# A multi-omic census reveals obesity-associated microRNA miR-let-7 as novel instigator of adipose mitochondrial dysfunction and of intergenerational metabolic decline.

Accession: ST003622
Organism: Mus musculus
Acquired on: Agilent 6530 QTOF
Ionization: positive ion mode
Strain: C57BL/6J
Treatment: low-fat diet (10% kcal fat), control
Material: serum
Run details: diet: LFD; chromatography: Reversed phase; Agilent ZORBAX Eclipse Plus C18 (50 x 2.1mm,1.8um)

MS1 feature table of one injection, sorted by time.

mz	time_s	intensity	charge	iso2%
295.884	579	8.8e2	-	-
417.851	579	7.6e2	-	-
272.910	579	7.6e2	-	-
133.974	580	1.2e3	-	-
181.987	580	1.2e3	-	-
100.953	580	9.6e2	-	-
95.965	580	9.5e2	-	-
100.932	580	1.2e3	-	-
183.133	580	8.2e2	-	-
263.075	580	7.7e2	-	-
286.894	580	1.3e3	-	-
151.951	580	7.8e2	-	-
183.990	581	3.2e3	-	-
89.010	581	8.9e2	-	-
110.014	581	1.7e3	-	-
288.896	581	1.6e3	-	-
90.009	581	3.0e3	-	-
328.916	581	1.5e3	-	-
259.893	582	7.1e2	-	-
246.863	582	4.2e3	-	-
186.976	582	2.2e3	-	-
112.955	582	1.0e3	-	-
95.967	582	9.9e2	-	-
133.973	582	8.3e2	-	-
190.977	583	8.9e2	-	-
180.990	583	2.5e3	-	-
88.510	583	2.2e3	-	-
113.963	583	2.0e3	-	-
89.610	583	8.4e2	-	-
139.964	583	3.9e3	-	-
441.302	583	1.7e3	-	-
318.794	583	8.2e2	-	-
124.962	583	7.4e2	-	-
304.892	584	1.2e3	-	-
120.970	584	7.9e2	-	-
156.967	584	7.5e2	-	-
109.946	584	2.1e3	-	-
89.584	584	1.5e3	-	-
55.935	584	1.0e3	-	-
140.994	584	9.7e2	-	-
98.969	584	9.2e2	-	-
100.935	584	1.4e3	-	-
123.965	584	7.0e2	-	-
151.032	585	7.2e2	-	-
318.887	586	1.8e3	-	-
90.904	586	1.5e3	-	-
279.861	586	1.2e3	-	-
137.964	586	8.6e2	-	-
176.963	586	8.2e2	-	-
310.858	586	8.0e2	-	-
170.960	586	1.1e3	-	-
91.010	586	8.6e2	-	-
118.908	586	7.4e2	-	-
129.935	586	7.0e2	-	-
201.978	588	1.2e3	-	-
299.910	588	1.2e3	-	-
258.887	588	2.0e3	-	-
282.913	588	1.6e3	-	-
259.891	588	8.5e2	-	-
195.994	588	1.8e3	-	-
183.093	588	1.4e3	-	-
241.885	589	1.9e3	-	-
285.897	589	1.1e3	-	-
288.897	589	1.1e3	-	-
150.991	589	7.2e2	-	-
108.962	589	2.7e3	-	-
56.943	589	1.6e3	-	-
127.458	589	8.3e2	-	-
186.973	590	1.9e3	-	-
95.951	590	9.9e2	-	-
140.991	590	9.8e2	-	-
87.510	590	8.8e2	-	-
250.971	590	7.6e2	-	-
67.936	591	8.9e2	-	-
288.893	591	9.0e2	-	-
156.964	591	8.4e2	-	-
285.894	592	8.9e2	-	-
183.095	593	1.0e3	-	-
258.886	594	1.2e3	-	-
304.893	594	8.7e2	-	-
247.943	595	1.4e3	-	-
230.893	595	8.5e2	-	-
172.960	595	9.4e2	-	-
236.943	596	7.2e2	-	-
143.962	597	1.4e3	-	-
247.946	597	1.0e3	-	-
149.952	599	1.1e3	-	-
142.087	600	7.1e2	-	-
